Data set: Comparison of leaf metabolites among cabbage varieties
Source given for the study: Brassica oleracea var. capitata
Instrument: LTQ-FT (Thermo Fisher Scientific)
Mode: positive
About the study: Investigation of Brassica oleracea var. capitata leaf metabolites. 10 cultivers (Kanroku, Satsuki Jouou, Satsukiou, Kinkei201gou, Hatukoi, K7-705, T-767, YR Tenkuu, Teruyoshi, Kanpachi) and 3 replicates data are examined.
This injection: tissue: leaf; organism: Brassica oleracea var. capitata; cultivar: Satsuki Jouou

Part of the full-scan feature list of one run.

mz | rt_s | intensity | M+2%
1360.761 | 296 | 4.6e4 | -
1115.054 | 296 | 4.3e4 | -
641.271 | 296 | 2.7e4 | -
810.843 | 296 | 2.7e4 | -
1115.557 | 296 | 2.5e4 | -
1080.553 | 296 | 2.3e4 | -
313.992 | 296 | 2.2e4 | -
834.910 | 296 | 2.0e4 | -
626.279 | 296 | 1.9e4 | -
818.397 | 296 | 1.8e4 | -
1495.849 | 296 | 1.7e4 | -
1362.765 | 296 | 1.6e4 | -
1080.889 | 296 | 1.6e4 | -
1081.221 | 296 | 1.5e4 | -
608.274 | 296 | 1.4e4 | -
811.457 | 296 | 1.3e4 | -
657.266 | 296 | 1.3e4 | -
822.407 | 296 | 1.1e4 | -
613.274 | 296 | 1.1e4 | -
1102.772 | 296 | 1.0e4 | -
829.390 | 296 | 1.0e4 | -
812.923 | 296 | 9.4e3 | -
1218.462 | 296 | 8.9e3 | -
267.946 | 296 | 8.3e3 | -
377.037 | 296 | 8.2e3 | -
611.452 | 296 | 7.4e3 | -
1118.654 | 296 | 5.3e3 | -
625.254 | 296 | 5.1e3 | -
1126.545 | 296 | 5.1e3 | -
381.036 | 296 | 4.9e3 | -
1125.764 | 296 | 4.5e3 | -
377.041 | 301 | 4.8e3 | -
540.946 | 305 | 1.5e4 | -
309.004 | 307 | 4.5e4 | -
265.954 | 307 | 2.7e4 | -
1124.723 | 307 | 1.1e4 | -
1125.544 | 307 | 5.7e3 | -
267.949 | 309 | 7.6e3 | -
235.178 | 311 | 3.6e4 | -
313.992 | 311 | 8.7e3 | -
811.880 | 311 | 8.5e3 | -
579.270 | 311 | 7.8e3 | -
1123.055 | 311 | 6.0e3 | -
609.238 | 312 | 4.9e4 | -
267.951 | 312 | 4.8e4 | 33
1360.763 | 312 | 3.0e4 | -
1114.555 | 312 | 2.3e4 | -
380.032 | 312 | 2.2e4 | -
641.271 | 312 | 1.8e4 | -
834.409 | 312 | 1.7e4 | -
657.266 | 312 | 1.5e4 | -
626.279 | 312 | 1.3e4 | -
1102.636 | 312 | 1.2e4 | -
570.326 | 312 | 1.2e4 | -
309.986 | 312 | 1.1e4 | -
1080.556 | 312 | 9.1e3 | -
818.398 | 312 | 8.9e3 | -
1217.520 | 312 | 8.6e3 | -
1126.046 | 312 | 7.2e3 | -
810.979 | 312 | 6.7e3 | -
223.471 | 312 | 6.3e3 | -
1361.714 | 312 | 5.8e3 | -
236.186 | 312 | 5.1e3 | -
378.028 | 312 | 4.8e3 | -
306.980 | 312 | 4.4e3 | -
376.038 | 317 | 5.2e4 | -
235.183 | 317 | 2.0e4 | -
380.032 | 324 | 1.1e4 | -
1101.616 | 329 | 8.4e3 | -
311.989 | 329 | 6.2e3 | -
844.460 | 337 | 4.7e3 | -
236.184 | 342 | 3.6e4 | -
311.001 | 342 | 3.2e4 | -
312.998 | 342 | 1.1e4 | -
377.041 | 342 | 8.3e3 | -
267.951 | 346 | 1.7e4 | -
311.999 | 346 | 6.7e3 | -
311.001 | 352 | 4.0e4 | -
236.184 | 352 | 3.4e4 | -
540.612 | 352 | 2.4e4 | -
312.998 | 352 | 1.5e4 | -
810.341 | 352 | 1.4e4 | -
821.408 | 352 | 1.2e4 | -
313.992 | 352 | 6.6e3 | -
811.877 | 352 | 5.9e3 | -
309.986 | 352 | 5.4e3 | -
267.951 | 357 | 2.6e4 | -
810.842 | 357 | 6.1e3 | -
269.948 | 357 | 6.1e3 | -
829.390 | 357 | 4.8e3 | -
818.369 | 357 | 4.5e3 | -
265.954 | 362 | 2.8e4 | -
811.902 | 362 | 8.8e3 | -
307.989 | 362 | 7.9e3 | -
818.397 | 362 | 6.0e3 | -
380.032 | 368 | 2.2e4 | -
223.469 | 370 | 1.5e4 | -
495.156 | 372 | 3.5e4 | -
705.185 | 372 | 3.1e4 | -
385.170 | 372 | 2.1e4 | -
